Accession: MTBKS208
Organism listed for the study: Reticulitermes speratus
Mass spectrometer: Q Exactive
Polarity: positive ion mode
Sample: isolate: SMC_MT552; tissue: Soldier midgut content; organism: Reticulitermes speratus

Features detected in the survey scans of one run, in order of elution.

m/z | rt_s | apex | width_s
333.9742 | 399 | 2.4e4 | 100
696.4382 | 400 | 4.4e4 | 26
512.3308 | 400 | 2.8e4 | 112
292.0282 | 400 | 2.3e4 | 28
294.2429 | 402 | 3.4e4 | 11
279.0236 | 402 | 2.4e4 | 48
354.8795 | 404 | 2.4e4 | 14
361.9933 | 408 | 2.3e4 | 168
401.7638 | 409 | 2.7e4 | 23
320.9443 | 409 | 2.2e4 | 62
304.2665 | 413 | 4.2e4 | 17
274.2740 | 416 | 3.5e4 | 13
301.8911 | 417 | 2.8e4 | 11
350.8925 | 417 | 2.1e4 | 10
828.5166 | 419 | 2.6e4 | 133
277.9388 | 419 | 2.3e4 | 11
401.2620 | 423 | 4.9e4 | 55
301.2162 | 423 | 4.0e4 | 9
499.2051 | 423 | 2.9e4 | 32
545.8690 | 423 | 2.2e4 | 35
323.9570 | 424 | 2.3e4 | 30
318.1911 | 424 | 2.3e4 | 11
338.9073 | 424 | 2.2e4 | 59
527.8592 | 424 | 2.1e4 | 46
253.9874 | 428 | 2.2e4 | 30
311.9301 | 428 | 2.2e4 | 88
267.1721 | 431 | 3.0e4 | 10
304.3047 | 432 | 2.6e4 | 82
283.0184 | 432 | 2.3e4 | 233
296.2584 | 434 | 5.9e4 | 8
436.3420 | 434 | 2.5e4 | 29
301.1411 | 436 | 1.1e5 | 9
317.1148 | 436 | 6.0e4 | 9
324.2169 | 436 | 5.8e4 | 7
276.2169 | 436 | 4.8e4 | 23
328.0114 | 436 | 2.9e4 | 18
960.5956 | 436 | 2.5e4 | 14
243.0057 | 438 | 2.1e4 | 131
343.1648 | 439 | 4.8e4 | 378
304.1916 | 441 | 2.4e4 | 36
784.4902 | 443 | 2.5e4 | 97
1157.3621 | 446 | 5.8e4 | 11
1158.0310 | 446 | 2.4e4 | 8
425.9147 | 446 | 2.1e4 | 53
1157.6991 | 448 | 3.7e4 | 10
291.9905 | 449 | 3.3e4 | 42
384.8381 | 452 | 2.3e4 | 33
301.1410 | 454 | 1.1e5 | 8
317.1149 | 454 | 6.2e4 | 8
242.2842 | 454 | 4.6e4 | 15
304.2664 | 456 | 4.3e4 | 28
280.2635 | 463 | 1.3e5 | 12
794.3243 | 465 | 2.5e4 | 37
372.3106 | 465 | 2.5e4 | 10
346.9749 | 465 | 2.2e4 | 30
311.0132 | 466 | 4.6e4 | 330
273.1848 | 468 | 3.6e4 | 17
267.0087 | 468 | 3.1e4 | 13
437.3737 | 473 | 9.0e4 | 9
386.2537 | 473 | 2.7e4 | 46
296.2585 | 474 | 1.1e5 | 9
481.8183 | 474 | 2.2e4 | 17
350.9464 | 474 | 2.2e4 | 60
555.3539 | 478 | 2.6e4 | 58
377.0184 | 481 | 2.3e4 | 54
304.1898 | 481 | 2.1e4 | 65
304.2300 | 488 | 4.2e4 | 60
311.9457 | 489 | 2.6e4 | 42
327.9192 | 493 | 4.4e4 | 12
362.8780 | 493 | 2.8e4 | 17
367.9675 | 493 | 2.6e4 | 9
687.2021 | 493 | 2.4e4 | 92
246.9459 | 497 | 3.1e4 | 7
304.3062 | 497 | 2.6e4 | 54
304.1944 | 497 | 2.4e4 | 26
237.1640 | 500 | 3.9e4 | 184
794.3245 | 500 | 2.3e4 | 36
395.2768 | 502 | 3.4e4 | 47
436.3422 | 502 | 3.0e4 | 51
832.2408 | 502 | 2.8e4 | 126
333.9742 | 502 | 2.6e4 | 19
295.2268 | 503 | 3.5e4 | 13
296.9710 | 503 | 2.4e4 | 49
660.2750 | 503 | 2.3e4 | 8
274.9389 | 505 | 5.2e4 | 452
752.5153 | 506 | 2.4e4 | 6
304.2665 | 508 | 4.2e4 | 27
238.0946 | 508 | 2.4e4 | 49
317.9851 | 510 | 5.0e4 | 91
708.4892 | 510 | 3.5e4 | 7
233.9596 | 510 | 2.1e4 | 20
229.0052 | 513 | 2.3e4 | 35
311.9301 | 513 | 2.1e4 | 75
296.2584 | 515 | 4.9e4 | 9
664.4627 | 515 | 4.5e4 | 7
499.2052 | 515 | 2.9e4 | 151
316.9400 | 515 | 2.3e4 | 48
279.2318 | 517 | 2.7e4 | 31
425.9144 | 517 | 2.5e4 | 90
620.4370 | 519 | 6.1e4 | 8
355.2843 | 519 | 3.8e4 | 132
235.1904 | 519 | 2.2e4 | 54
828.5165 | 520 | 2.5e4 | 106
343.2842 | 520 | 2.3e4 | 146
273.0945 | 522 | 4.0e4 | 187
576.4111 | 523 | 6.2e4 | 8
336.0080 | 526 | 8.3e4 | 952
532.3844 | 528 | 5.7e4 | 9
367.9672 | 528 | 2.5e4 | 16
332.3309 | 529 | 2.3e4 | 9
406.8172 | 529 | 2.1e4 | 16
382.8376 | 531 | 3.7e4 | 7
332.9110 | 531 | 3.2e4 | 24
261.9174 | 531 | 2.8e4 | 22
243.0429 | 531 | 2.7e4 | 35
384.8379 | 531 | 2.5e4 | 37
488.3584 | 533 | 3.3e4 | 7
480.2342 | 535 | 3.7e4 | 53
444.3320 | 537 | 4.7e4 | 7
398.3261 | 537 | 2.6e4 | 9
360.1917 | 537 | 2.2e4 | 57
334.9123 | 537 | 2.2e4 | 18
269.2094 | 539 | 3.7e4 | 9
400.3059 | 541 | 3.0e4 | 15
235.1904 | 541 | 2.8e4 | 9
356.2791 | 541 | 2.8e4 | 9
389.1117 | 544 | 4.9e4 | 9
297.0824 | 544 | 2.2e4 | 99
322.2739 | 546 | 2.3e4 | 51
331.9739 | 548 | 5.7e4 | 35
325.9204 | 548 | 2.3e4 | 33
761.2206 | 548 | 2.3e4 | 27
312.9429 | 550 | 1.2e5 | 31
234.9565 | 550 | 9.7e4 | 191
271.9164 | 550 | 8.9e4 | 11
339.9039 | 550 | 8.3e4 | 31
355.8763 | 550 | 8.1e4 | 8
287.8886 | 550 | 5.5e4 | 11
404.8158 | 550 | 5.4e4 | 5
238.0637 | 550 | 4.8e4 | 230
298.8773 | 550 | 3.7e4 | 10
367.9673 | 550 | 3.7e4 | 5
375.8624 | 550 | 3.7e4 | 19
236.9075 | 550 | 3.1e4 | 11
358.9954 | 550 | 3.1e4 | 16
359.8905 | 550 | 2.8e4 | 86
224.0117 | 550 | 2.6e4 | 48
346.9387 | 550 | 2.6e4 | 35
388.8439 | 550 | 2.3e4 | 99
318.2189 | 552 | 3.8e4 | 8
309.1641 | 552 | 2.3e4 | 64
304.2299 | 554 | 4.6e4 | 84
338.9073 | 554 | 2.4e4 | 50
377.0185 | 555 | 2.2e4 | 102
385.9907 | 559 | 2.4e4 | 28
332.0684 | 560 | 2.3e4 | 36
681.2533 | 562 | 2.4e4 | 96
315.1413 | 565 | 2.9e4 | 72
329.2110 | 572 | 8.4e4 | 9
295.2267 | 572 | 2.8e4 | 22
480.2341 | 572 | 2.8e4 | 54
494.3243 | 572 | 2.4e4 | 26
784.4902 | 573 | 2.5e4 | 23
258.2426 | 573 | 2.1e4 | 53
309.9482 | 577 | 3.5e4 | 48
528.2729 | 577 | 2.8e4 | 7
370.3317 | 577 | 2.5e4 | 13
917.5718 | 577 | 2.2e4 | 17
282.9049 | 580 | 2.4e4 | 19
372.8824 | 582 | 2.1e4 | 15
246.9461 | 585 | 2.3e4 | 62
269.1899 | 585 | 2.2e4 | 10
425.9145 | 587 | 2.2e4 | 75
304.2662 | 591 | 4.5e4 | 22
298.2740 | 591 | 4.5e4 | 13
302.2327 | 591 | 2.5e4 | 29
349.8920 | 591 | 2.3e4 | 61
372.3473 | 594 | 7.2e4 | 10
556.2880 | 594 | 3.6e4 | 8
323.9318 | 596 | 2.4e4 | 129
277.9099 | 596 | 2.3e4 | 47
385.9909 | 599 | 2.5e4 | 69
303.1146 | 599 | 2.4e4 | 69
311.9300 | 599 | 2.2e4 | 21
425.2145 | 601 | 7.6e4 | 10
420.2594 | 601 | 3.0e4 | 13
301.8911 | 601 | 2.7e4 | 19
441.1882 | 602 | 5.2e4 | 8
401.7636 | 602 | 3.0e4 | 13
291.2318 | 602 | 2.8e4 | 20
320.2068 | 609 | 2.3e4 | 106
388.8443 | 609 | 2.3e4 | 19
302.2150 | 613 | 2.6e4 | 17
263.2368 | 615 | 2.7e4 | 34
423.7767 | 616 | 4.6e4 | 36
320.2556 | 616 | 3.8e4 | 10
346.9749 | 618 | 2.3e4 | 99
302.9340 | 620 | 4.9e4 | 35
794.3249 | 620 | 2.6e4 | 104
433.8418 | 620 | 2.2e4 | 39
